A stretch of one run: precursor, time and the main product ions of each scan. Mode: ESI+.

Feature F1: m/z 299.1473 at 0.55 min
99.0450	7
152.0567	51
153.0610	8
161.0208	5
166.0727	15
173.0142	5
191.0251	13
253.8824	4
295.8944	4
299.1513	100

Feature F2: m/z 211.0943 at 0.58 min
88.9689	91
111.9848	36
113.9639	36
116.9636	42
134.9741	37
144.9946	38
158.9737	38
167.0701	53
168.0106	100
211.0974	94

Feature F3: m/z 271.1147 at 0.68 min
84.9608	18
90.0555	100
200.0158	26
201.0236	19
213.0229	18
229.0184	26
231.0315	60
239.0927	27
247.0266	52
248.9041	18

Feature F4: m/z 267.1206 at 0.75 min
85.0294	19
95.0503	30
95.0869	37
109.0662	18
136.0630	35
167.0724	62
209.0816	71
216.8940	55
244.8860	100
245.0132	20

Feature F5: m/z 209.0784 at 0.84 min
149.0618	22
167.0701	94
181.0886	9
185.9305	9
187.0302	15
191.0843	10
200.9216	9
203.9384	31
205.0417	9
209.0817	100

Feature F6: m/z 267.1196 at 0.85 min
89.0615	14
95.0870	15
99.0451	14
183.0150	35
209.0816	75
216.8942	50
234.9047	32
243.9702	47
244.8900	100
245.8891	15

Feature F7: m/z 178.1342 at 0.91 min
91.0547	6
118.0466	3
119.0493	22
121.0663	2
147.0440	2
155.9749	3
171.0853	8
172.9531	3
174.9848	7
178.1364	100

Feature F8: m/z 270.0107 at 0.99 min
114.0930	8
246.9946	33
248.0015	6
264.9793	5
265.0051	100
266.0084	12

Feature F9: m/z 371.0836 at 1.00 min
89.0611	12
125.0975	4
140.0701	33
143.1078	6
199.0670	8
217.0785	11
246.9942	17
265.0052	64
353.0801	14
371.0836	100

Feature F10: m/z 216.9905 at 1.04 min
84.9604	22
95.0507	10
155.0720	8
157.0280	10
189.0461	13
193.9493	9
194.9435	100
195.9461	12
212.9568	12
216.9907	63

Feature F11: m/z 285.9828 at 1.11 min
180.9968	12
182.1544	21
216.9939	15
246.9987	20
262.9675	51
265.0052	62
267.9756	10
279.9743	10
280.9773	29
285.9827	100

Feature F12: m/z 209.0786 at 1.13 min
109.0665	24
121.0664	16
123.0821	18
135.0822	17
148.1141	24
149.0599	29
151.0755	30
200.9218	17
203.9386	30
209.0819	100

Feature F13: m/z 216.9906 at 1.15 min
84.9611	7
193.9502	7
194.9435	100
195.9463	7
212.9571	8
216.9904	34

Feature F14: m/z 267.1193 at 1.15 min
95.0868	30
99.0451	17
109.0660	18
207.1012	28
209.0824	41
216.8945	48
234.9032	17
244.8862	100
245.0133	17
262.9669	97

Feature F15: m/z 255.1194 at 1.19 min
89.0609	4
140.0681	100
196.1330	30
213.9225	13
223.0943	4
232.9305	6
255.1197	65

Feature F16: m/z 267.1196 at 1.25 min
81.0708	12
95.0868	14
109.0657	11
207.1028	12
209.0814	45
216.8942	32
234.9046	25
244.8864	77
245.0146	100
263.0255	12

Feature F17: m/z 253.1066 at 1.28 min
90.9780	6
95.0869	5
121.0408	6
193.0835	100
194.0894	12
213.9225	43
223.0969	6
231.9357	7
235.1095	22
253.1089	81

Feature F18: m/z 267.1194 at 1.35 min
81.0710	13
99.0452	15
207.1021	30
209.0782	50
216.8945	48
234.9042	30
244.8858	100
245.0106	98
245.8885	11
249.1135	11

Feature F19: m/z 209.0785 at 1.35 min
95.0507	28
107.0869	30
109.0663	67
123.0822	28
149.0600	66
149.0980	38
151.0754	65
200.9211	28
203.9383	86
209.0820	100

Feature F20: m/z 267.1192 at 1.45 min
95.0502	8
99.0455	8
109.0663	8
123.0449	8
207.1018	10
209.0821	24
216.8937	20
234.9041	16
244.8856	50
245.0105	100

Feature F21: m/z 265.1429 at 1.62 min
119.0872	71
135.0823	77
139.0389	100
153.0550	67
175.0753	99
185.0809	74
187.1118	72
201.1274	68
203.1066	71
247.1329	89

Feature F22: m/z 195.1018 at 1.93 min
89.0602	25
107.0494	86
125.0600	18
135.0441	17
135.0804	48
151.0387	46
163.0753	58
167.0703	53
179.0702	17
195.1040	100

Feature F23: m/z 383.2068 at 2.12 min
95.0505	2
140.0681	10
181.0519	2
283.1562	2
307.1519	8
325.1617	5
365.1939	10
366.2038	3
367.2098	8
383.2055	100

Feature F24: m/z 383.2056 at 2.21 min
140.0682	8
221.0255	5
234.9897	22
237.0205	8
239.0369	11
307.1507	5
325.1619	5
365.1948	9
367.2097	9
383.2048	100

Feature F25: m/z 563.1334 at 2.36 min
89.0610	7
167.0720	5
181.0495	8
203.0341	10
203.0552	6
220.0376	7
221.0421	27
249.1160	9
365.0840	100
366.0876	19

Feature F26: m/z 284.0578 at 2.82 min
99.0444	7
163.1116	4
187.0051	7
225.0205	7
243.0311	8
261.0417	100
262.0446	16
279.0520	5

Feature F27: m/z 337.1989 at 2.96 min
95.0496	6
99.0446	6
105.0339	5
109.0651	5
111.0808	4
120.0809	6
123.0807	4
125.0961	5
166.0862	5
337.1980	100

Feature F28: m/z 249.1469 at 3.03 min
99.0444	7
123.0808	7
131.0856	10
145.1012	8
159.0802	7
171.1163	7
173.0960	8
191.1064	9
231.1380	7
249.1498	100

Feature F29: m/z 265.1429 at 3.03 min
93.0704	22
95.0497	24
99.0445	33
109.0653	27
119.0858	24
123.0807	25
161.0962	22
233.1149	23
249.1482	31
265.1418	100

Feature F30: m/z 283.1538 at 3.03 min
81.0704	30
95.0496	26
95.0860	31
99.0446	69
101.0602	37
205.1224	43
223.1326	71
247.1327	54
265.1431	100
283.1514	87

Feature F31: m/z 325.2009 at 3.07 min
85.0654	37
93.0703	39
99.0445	100
107.0859	52
109.0651	63
123.0806	50
125.0962	68
127.0754	50
307.1954	40
325.2039	98

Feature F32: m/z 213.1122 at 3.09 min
81.0705	30
93.0704	30
97.1016	49
107.0859	41
109.1027	30
121.1015	32
125.0962	100
133.1013	30
153.0911	36
213.1152	79

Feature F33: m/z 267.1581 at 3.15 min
99.0444	23
105.0338	30
123.0821	22
123.1170	21
151.0773	33
152.0832	26
166.0625	21
183.1016	28
249.1482	21
267.1567	100

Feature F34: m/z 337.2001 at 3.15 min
81.0705	3
95.0496	4
95.0859	4
99.0445	4
109.0663	4
123.0807	3
125.0962	4
153.0914	3
319.1944	3
337.1980	100

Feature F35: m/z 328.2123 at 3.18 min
81.0705	73
93.0714	68
95.0860	68
99.0446	100
107.0870	56
109.0663	50
123.0805	73
125.0962	73
137.0598	85
265.1432	94

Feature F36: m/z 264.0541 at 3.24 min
76.9973	8
94.0237	36
170.0448	7
171.0384	100
172.0417	18
173.0595	6
205.0858	4

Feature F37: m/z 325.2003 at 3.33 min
93.0703	49
99.0444	97
107.0495	74
107.0859	58
109.0651	67
123.0805	55
125.0963	61
135.0806	47
137.0596	48
325.2039	100

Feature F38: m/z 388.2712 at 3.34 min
81.0705	53
99.0444	98
107.0858	75
125.0962	100
137.0598	61
143.1066	75
167.0702	64
181.0498	96
209.0810	55
291.1953	79

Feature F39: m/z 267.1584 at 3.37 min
81.0705	38
95.0870	32
99.0446	36
107.0860	33
121.1014	38
123.0808	31
183.1043	32
191.1065	29
249.1480	43
267.1570	100

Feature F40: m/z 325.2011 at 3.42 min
93.0704	50
95.0859	55
99.0445	75
107.0858	65
109.0650	51
123.0807	91
125.0963	64
137.0598	57
183.1015	50
325.2039	100

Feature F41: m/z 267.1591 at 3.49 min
93.0713	36
95.0859	43
99.0444	49
107.0859	43
109.0651	41
121.1014	47
123.0807	40
209.1173	41
249.1485	54
267.1619	100

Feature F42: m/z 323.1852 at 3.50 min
86.0979	47
91.0557	40
93.0714	33
95.0506	31
99.0445	35
107.0858	39
109.0664	34
123.0805	45
135.0807	46
323.1884	100

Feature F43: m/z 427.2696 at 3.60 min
83.0498	10
99.0445	15
107.0859	12
109.0651	13
123.0441	13
123.0822	10
125.0962	15
151.0390	12
247.1326	10
427.2738	100

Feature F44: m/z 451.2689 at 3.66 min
251.1253	9
309.1670	9
335.1824	48
336.1860	11
349.1978	4
377.1931	7
393.2241	17
394.2276	4
433.2572	6
451.2678	100

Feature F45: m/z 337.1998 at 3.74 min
93.0702	5
95.0498	5
99.0445	7
107.0859	6
109.0652	5
125.0962	6
151.0753	5
253.0150	5
311.0569	7
337.1981	100

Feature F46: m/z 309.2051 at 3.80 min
93.0703	38
95.0860	36
99.0444	48
107.0858	45
109.1014	40
123.0806	51
125.0962	54
127.1134	37
291.1948	66
309.2091	100

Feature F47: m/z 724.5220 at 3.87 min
79.0555	16
81.0348	23
81.0712	17
91.0557	16
95.0506	17
105.0714	16
137.0612	16
167.0721	15
184.0733	100
278.1900	60

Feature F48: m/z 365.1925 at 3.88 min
93.0713	17
95.0498	16
95.0860	18
99.0447	18
107.0859	24
109.0651	21
123.0421	22
123.0806	17
125.0964	21
365.1976	100

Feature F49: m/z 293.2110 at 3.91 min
81.0705	75
93.0703	85
95.0860	88
99.0444	73
107.0858	88
121.1014	65
123.0805	80
151.1118	69
275.2048	100
293.2153	80

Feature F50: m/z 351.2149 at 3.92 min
81.0705	7
93.0704	8
95.0859	6
99.0456	10
107.0860	8
119.0859	6
123.0821	9
125.0962	10
135.0804	6
351.2140	100

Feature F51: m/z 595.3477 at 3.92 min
137.0612	9
140.0700	9
167.0700	24
181.0520	9
184.0732	17
379.2087	18
453.2542	8
479.2610	20
537.3049	11
595.3457	100

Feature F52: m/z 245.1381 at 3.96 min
81.0705	12
83.0861	27
97.1016	78
107.0858	24
124.0871	63
125.0962	100
153.0909	11
171.1017	17
189.1121	86
190.1154	12

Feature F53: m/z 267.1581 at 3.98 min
81.0704	17
93.0703	16
95.0869	18
99.0446	18
99.0809	19
107.0871	19
123.0808	15
209.1174	23
249.1485	22
267.1570	100

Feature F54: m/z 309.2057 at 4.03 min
81.0705	57
93.0703	52
95.0859	64
99.0444	76
107.0860	68
123.0806	64
125.0963	62
275.2049	52
291.2000	82
309.2094	100

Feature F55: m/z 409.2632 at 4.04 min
95.0497	21
99.0445	39
107.0857	28
109.0662	21
109.1014	19
123.0820	27
125.0962	36
163.1115	20
335.2254	21
409.2629	100

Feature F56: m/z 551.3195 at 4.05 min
104.1084	37
125.0961	31
140.0680	35
165.0899	28
184.0759	57
309.1660	35
335.1826	100
359.1485	29
409.2208	29
435.2334	31

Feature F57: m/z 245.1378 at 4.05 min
81.0715	9
83.0871	16
97.1029	51
107.0873	17
115.0772	19
124.0888	100
125.0980	68
153.0936	10
171.1043	9
189.1153	57

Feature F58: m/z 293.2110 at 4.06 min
81.0704	87
93.0704	80
95.0496	97
95.0860	90
99.0455	66
99.0808	66
107.0858	93
123.0806	66
149.0961	79
209.1172	100

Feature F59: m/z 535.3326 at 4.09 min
125.0963	6
137.0597	4
251.1243	5
309.1664	4
335.1859	6
379.2093	4
393.2266	4
419.2428	8
477.2826	5
535.3281	100

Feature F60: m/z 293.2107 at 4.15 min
81.0705	25
93.0704	38
95.0496	36
95.0859	36
99.0808	28
107.0858	38
123.0806	25
151.1118	52
275.2047	33
293.2151	100

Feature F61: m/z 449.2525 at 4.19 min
99.0444	11
125.0964	10
133.0648	13
137.0599	13
191.1043	11
193.1203	18
223.0941	10
227.1309	10
333.0946	16
449.2584	100

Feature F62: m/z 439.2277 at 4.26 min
81.0713	11
93.0714	11
95.0505	10
95.0860	16
99.0456	9
109.1027	11
123.0818	10
163.1140	9
240.2316	20
439.2291	100

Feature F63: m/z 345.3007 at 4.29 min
240.2319	32
241.2119	5
241.2350	100
242.2380	22

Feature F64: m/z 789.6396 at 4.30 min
126.0543	11
240.2320	100
241.2361	18
262.2180	8
307.2714	14
343.3010	10
365.2770	71
366.2821	4

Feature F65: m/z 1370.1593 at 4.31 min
240.2319	100
241.2352	13
343.2951	31
344.2983	5
685.5825	5

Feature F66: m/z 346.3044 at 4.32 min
240.2319	32
241.2352	59
242.2149	5
242.2381	100
243.2407	15

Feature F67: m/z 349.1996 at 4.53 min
81.0713	12
93.0713	13
95.0861	16
99.0819	13
109.0664	11
123.0820	13
125.0979	11
133.1031	13
331.1940	13
349.1989	100

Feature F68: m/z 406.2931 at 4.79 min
81.0705	3
93.0711	2
95.0871	3
109.0663	2
109.1028	2
119.0871	1
121.0398	8
388.2850	2
389.2419	7
406.2926	100

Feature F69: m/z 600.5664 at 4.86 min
268.2632	100
269.2665	21
371.3264	12

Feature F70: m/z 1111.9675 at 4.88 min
268.2632	100
269.2664	16
371.3260	20
393.3072	5

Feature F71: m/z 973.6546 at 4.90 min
268.2363	5
268.2633	100
269.2665	18
371.3264	12

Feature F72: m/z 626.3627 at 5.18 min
142.9385	14
355.1523	100
356.1555	18
357.1486	5

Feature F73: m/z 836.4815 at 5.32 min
227.2003	6
341.2660	100
342.2693	20
421.2227	17

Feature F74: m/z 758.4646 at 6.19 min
89.0602	8
133.0858	4
633.4543	100
634.4579	42
635.4598	5
677.4802	26
678.4836	24
679.4867	7

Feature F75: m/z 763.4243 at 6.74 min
85.0773	3
89.0610	3
117.0925	3
529.4073	15
530.4114	4
573.4316	7
643.4739	12
644.4769	5
684.5748	4
763.4236	100

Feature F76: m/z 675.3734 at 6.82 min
85.0772	3
89.0611	5
112.0874	8
117.0926	6
226.8999	10
441.3566	7
485.3804	13
555.4238	13
556.4395	5
675.3722	100

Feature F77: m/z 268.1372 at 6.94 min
89.0604	37
95.0869	25
98.9847	100
110.0727	11
133.0876	26
147.0682	24
195.1226	75
223.1212	32
226.1111	12
227.1074	31

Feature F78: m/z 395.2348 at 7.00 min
116.9730	21
173.0130	24
174.9921	24
189.0069	42
191.0033	23
331.1768	92
333.1759	26
349.1950	70
349.2412	100
367.2016	20

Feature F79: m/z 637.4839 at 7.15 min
233.1899	69
237.1160	15
295.1685	32
349.2217	17
433.2811	16
451.2906	13
563.4099	25
564.4235	16
619.4718	100
620.4765	65

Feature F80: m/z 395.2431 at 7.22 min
173.0126	9
174.9925	9
177.0073	4
189.0081	10
303.2341	10
331.1831	12
349.1935	11
349.2333	39
350.2429	10
395.2408	100

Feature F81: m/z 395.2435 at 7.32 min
116.9732	4
174.9917	8
177.0072	5
189.0083	11
303.2340	12
331.1832	15
349.1945	10
349.2411	41
350.2432	10
395.2399	100

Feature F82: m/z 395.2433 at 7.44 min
90.9779	10
110.0725	4
158.9660	10
206.1193	4
303.2332	10
331.1816	5
349.1945	6
349.2407	36
350.2416	6
395.2408	100

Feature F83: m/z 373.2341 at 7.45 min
90.9771	76
112.0886	4
283.2627	40
284.2714	18
327.1921	6
327.2267	100
328.2307	28
329.2456	4
373.2393	29

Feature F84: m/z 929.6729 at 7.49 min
89.0610	3
106.0411	2
117.0915	3
131.0354	5
386.9281	3
589.3816	3
849.4781	3
852.6128	3
929.6720	100

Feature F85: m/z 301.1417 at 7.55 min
97.0771	7
110.0725	9
112.0880	19
151.0993	9
161.0836	7
163.0995	8
177.1150	7
202.1099	7
261.1888	23
301.1458	100

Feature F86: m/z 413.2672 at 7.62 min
80.9491	15
85.0296	23
85.0772	35
90.9772	100
112.0879	17
299.2018	16
301.1459	49
327.2333	88
345.2054	14
373.2383	45

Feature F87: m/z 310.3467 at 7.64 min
83.0866	9
89.0609	8
90.9773	16
97.1027	14
107.9672	32
110.0724	8
133.0875	10
158.9651	8
239.1502	19
310.3464	100

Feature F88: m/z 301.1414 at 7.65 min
80.9492	7
83.0616	5
85.0773	6
89.0607	8
110.0725	15
112.0881	14
162.1046	6
261.1889	19
283.1750	6
301.1457	100

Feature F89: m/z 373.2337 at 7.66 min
90.9772	63
283.2631	46
284.2658	19
327.1933	6
327.2271	100
328.2301	18
373.2361	25

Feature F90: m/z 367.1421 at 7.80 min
88.0771	25
90.9772	55
106.0866	34
268.0614	100
270.0605	30
309.0886	76
311.0861	32
322.3099	95
323.3140	28
340.8016	29

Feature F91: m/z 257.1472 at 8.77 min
140.0681	100
197.8927	7
217.9623	7
234.9520	14
253.8851	8

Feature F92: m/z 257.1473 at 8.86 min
140.0681	100
141.0733	4
194.9456	4
197.8939	8
200.9212	7
215.9048	4
234.9555	11
253.8845	9
257.1474	5

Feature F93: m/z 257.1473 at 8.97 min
140.0681	100
141.0730	8
217.9617	4
234.9555	11
253.8850	10

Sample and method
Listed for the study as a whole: Homo sapiens, environmental samples
Acquired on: Orbitrap (Q-Exactive)
Preparation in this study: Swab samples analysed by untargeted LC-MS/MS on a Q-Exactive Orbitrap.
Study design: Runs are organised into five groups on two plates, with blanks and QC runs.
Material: swab
